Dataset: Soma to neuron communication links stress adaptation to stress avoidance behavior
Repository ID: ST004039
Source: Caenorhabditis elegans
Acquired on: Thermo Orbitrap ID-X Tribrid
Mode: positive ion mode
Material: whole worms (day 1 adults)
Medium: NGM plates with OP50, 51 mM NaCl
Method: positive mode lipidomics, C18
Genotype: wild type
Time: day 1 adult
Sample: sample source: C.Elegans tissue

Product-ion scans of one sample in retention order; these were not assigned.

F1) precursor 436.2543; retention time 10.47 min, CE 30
#mz rel_int
149.0234 999
340.0664 382
204.3634 375
51.6709 356
67.3049 338
55.8476 334
85.2463 310

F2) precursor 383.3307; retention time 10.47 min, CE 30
#mz rel_int
383.3300 999
138.9246 288
194.8088 271
272.1335 258

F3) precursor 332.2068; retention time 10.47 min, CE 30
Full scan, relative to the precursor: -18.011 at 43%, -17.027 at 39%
#mz rel_int
169.0861 999
95.9026 954
253.2192 757
130.9773 749

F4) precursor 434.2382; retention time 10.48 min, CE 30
#mz rel_int
224.1387 999
88.1116 922
103.1321 864
60.0340 772
74.0966 768

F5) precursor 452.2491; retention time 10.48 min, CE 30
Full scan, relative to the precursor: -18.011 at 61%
#mz rel_int
134.1503 999
281.7067 955
388.8720 931
182.0533 847

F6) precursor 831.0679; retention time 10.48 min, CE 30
#mz rel_int
146.9816 999
647.5007 863
648.5042 393
771.4919 277
625.5184 195
772.4954 159
626.5214 89
184.0729 50
489.2381 43

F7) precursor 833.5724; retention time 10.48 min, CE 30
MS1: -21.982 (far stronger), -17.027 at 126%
#mz rel_int
184.0729 999
146.9820 392
650.5160 177
649.5044 167
833.5746 65
185.0767 64
100.9903 63
369.1993 58
305.0847 57
565.0643 53

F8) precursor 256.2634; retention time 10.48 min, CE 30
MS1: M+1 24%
#mz rel_int
256.2647 999
159.3506 216
84.0701 169
63.5900 165
209.2814 158
78.2604 150

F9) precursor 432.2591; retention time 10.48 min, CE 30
#mz rel_int
88.1119 999
72.0604 532
208.8111 432
300.5036 423

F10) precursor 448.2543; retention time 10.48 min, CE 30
#mz rel_int
88.1116 999
289.3528 736
255.2064 689
159.8689 653
241.7999 627
351.2084 621

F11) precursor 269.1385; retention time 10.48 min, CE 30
#mz rel_int
165.0896 999
96.9439 968
65.0149 898
211.9894 861

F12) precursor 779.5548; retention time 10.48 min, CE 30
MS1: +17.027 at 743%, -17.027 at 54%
#mz rel_int
184.0731 999
563.5075 612
240.6852 368
270.8114 321

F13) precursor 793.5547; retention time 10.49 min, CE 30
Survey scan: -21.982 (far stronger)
#mz rel_int
184.0731 999
146.9815 232
610.4880 159
86.0962 90
734.4838 76
588.5101 55
609.4836 53
793.5500 48

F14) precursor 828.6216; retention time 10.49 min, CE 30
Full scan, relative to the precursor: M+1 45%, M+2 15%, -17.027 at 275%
#mz rel_int
184.0730 999
770.5725 74

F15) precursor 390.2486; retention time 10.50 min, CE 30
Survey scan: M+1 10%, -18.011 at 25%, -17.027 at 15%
#mz rel_int
149.0227 999
270.1623 142
54.2320 117

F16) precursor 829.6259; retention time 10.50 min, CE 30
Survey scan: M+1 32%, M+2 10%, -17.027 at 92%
#mz rel_int
647.4999 999
184.0729 801
146.9816 796
771.4846 293
625.5181 238
185.0775 104

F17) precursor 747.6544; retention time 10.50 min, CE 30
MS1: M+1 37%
#mz rel_int
184.0735 999
471.4895 939
88.7501 918

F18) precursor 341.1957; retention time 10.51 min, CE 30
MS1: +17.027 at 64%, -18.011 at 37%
#mz rel_int
96.7035 999
59.7734 977
102.9904 923
140.3521 896
111.7331 870

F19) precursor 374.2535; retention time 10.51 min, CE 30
#mz rel_int
171.8172 999
68.9752 944
214.9932 919
307.3266 911
91.9397 869
204.2383 860
256.3099 814
111.0797 812
107.8632 799
200.8681 794
69.9897 787
61.8860 779
238.0610 778
271.7719 777
135.9806 772
120.8454 762
102.1298 752
85.9080 745
317.3080 739
280.1420 730
121.1473 723
312.2851 709
133.9551 708
72.0934 703
129.9986 701
124.8782 700
82.9162 697
357.7547 689
166.0767 682
63.9881 681
81.0249 669

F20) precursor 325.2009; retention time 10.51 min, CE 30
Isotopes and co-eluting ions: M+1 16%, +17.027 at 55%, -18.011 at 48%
#mz rel_int
302.1376 999
107.3511 868
54.2016 837
55.5393 836
67.0922 833
63.7329 819

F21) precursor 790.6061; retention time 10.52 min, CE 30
#mz rel_int
184.0732 999
649.5182 299
365.3049 159
95.0856 89
109.1011 45
650.5212 44
119.0855 43
93.0699 41

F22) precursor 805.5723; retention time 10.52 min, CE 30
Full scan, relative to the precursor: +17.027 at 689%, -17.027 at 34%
#mz rel_int
184.0729 999
589.5215 263
146.9819 193
622.4888 175
86.0963 100
351.1849 62
707.4700 59

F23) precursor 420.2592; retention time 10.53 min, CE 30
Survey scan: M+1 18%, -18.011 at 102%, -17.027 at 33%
#mz rel_int
106.7898 999
392.8739 875
271.4138 759
142.2520 756
56.4256 684

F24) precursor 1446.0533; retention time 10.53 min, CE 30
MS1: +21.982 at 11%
#mz rel_int
184.0731 999
185.0764 53
973.1537 52
770.5731 50
1431.8105 47
1077.6812 45
601.9917 43
400.8398 41
404.4816 41

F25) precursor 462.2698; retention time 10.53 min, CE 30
#mz rel_int
343.8764 999
259.9855 995
376.7641 921
85.0078 891
226.8002 815

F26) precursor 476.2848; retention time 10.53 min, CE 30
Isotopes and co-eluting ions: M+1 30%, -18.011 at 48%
#mz rel_int
178.2115 999
115.4460 997
222.5893 991
130.2834 966

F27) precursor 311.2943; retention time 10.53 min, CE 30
#mz rel_int
84.2933 999
152.3571 875
51.1208 859
80.4513 851
83.2626 823

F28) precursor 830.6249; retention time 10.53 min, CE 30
#mz rel_int
647.5008 999
146.9816 957
771.4932 342
184.0732 299
625.5188 213
648.5040 164
772.5053 45
489.2390 41

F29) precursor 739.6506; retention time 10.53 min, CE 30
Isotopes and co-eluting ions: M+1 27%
#mz rel_int
184.0732 999
185.0764 124
599.5020 71

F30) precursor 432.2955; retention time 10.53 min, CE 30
#mz rel_int
55.9358 999
319.2424 896
264.8495 868

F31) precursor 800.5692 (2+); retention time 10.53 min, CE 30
#mz rel_int
184.0729 999
1235.5372 111
490.3221 99
175.0604 94
733.4685 92

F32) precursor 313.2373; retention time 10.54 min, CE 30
#mz rel_int
81.0009 999
141.8997 923
280.1424 870

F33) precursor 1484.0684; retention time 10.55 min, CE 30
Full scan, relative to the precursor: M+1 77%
#mz rel_int
184.0733 999
1222.9447 95
327.1829 86
870.1464 84
1255.0691 84
407.7403 84
1424.9989 82
286.2015 82
1429.2877 82
854.0950 80
818.2246 80
280.0193 80
1295.0155 80
764.8319 78
1033.9136 75
1185.8915 75
1246.4001 75
315.7053 73
1478.6992 73
527.2982 73
629.0599 72
525.5527 72
288.7095 72
844.6420 71
293.8502 71
446.5305 70
231.1955 70
1284.6796 70
604.7694 70
928.2392 69
747.6240 69
593.7666 69
797.2671 68
465.2785 68
549.9438 67
767.6376 67

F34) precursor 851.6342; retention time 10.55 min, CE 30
#mz rel_int
184.0732 999
502.3243 73
368.3506 66
749.5099 63
680.5261 59
136.8882 57
620.6629 54
513.5687 53
163.8868 50
194.1386 50

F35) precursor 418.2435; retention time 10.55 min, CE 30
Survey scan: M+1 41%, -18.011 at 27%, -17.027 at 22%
#mz rel_int
76.9563 999
390.1967 862
400.8993 820
213.9131 793

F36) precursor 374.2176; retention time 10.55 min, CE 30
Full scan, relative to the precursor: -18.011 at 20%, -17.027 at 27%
#mz rel_int
60.0571 999
154.0764 937
179.8293 907
205.8937 906
319.9162 905
197.8399 840
160.0572 838
344.2874 827
217.0733 811
62.9403 802
348.1393 801
237.2193 800
308.7912 790
59.0468 785
78.0256 777
71.0568 774
73.9769 753
100.9049 753
82.0756 752
108.0315 743
236.1337 730
270.0807 730
134.8849 729
238.9947 723
53.9230 722
187.0494 718
58.0699 717
149.1396 711
237.1862 710
64.9294 709
71.0066 686
151.8906 686
68.9953 677
149.9163 676
123.1322 666
151.1870 649

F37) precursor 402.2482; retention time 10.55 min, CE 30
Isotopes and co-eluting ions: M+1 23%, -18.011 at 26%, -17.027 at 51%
#mz rel_int
72.7288 999
204.9373 927
106.4422 915
60.0602 899
103.8070 894
109.5279 890
95.6589 890
142.8827 864

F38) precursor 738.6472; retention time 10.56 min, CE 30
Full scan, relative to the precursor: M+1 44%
#mz rel_int
184.0732 999
185.0766 221
599.5036 166
186.0776 97

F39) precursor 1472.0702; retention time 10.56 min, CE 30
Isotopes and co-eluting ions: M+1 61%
#mz rel_int
184.0731 999
185.0771 58

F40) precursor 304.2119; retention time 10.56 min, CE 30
#mz rel_int
289.1952 999
130.1730 958
282.5877 932
76.8161 899
139.8126 851
78.7027 832
109.3492 736
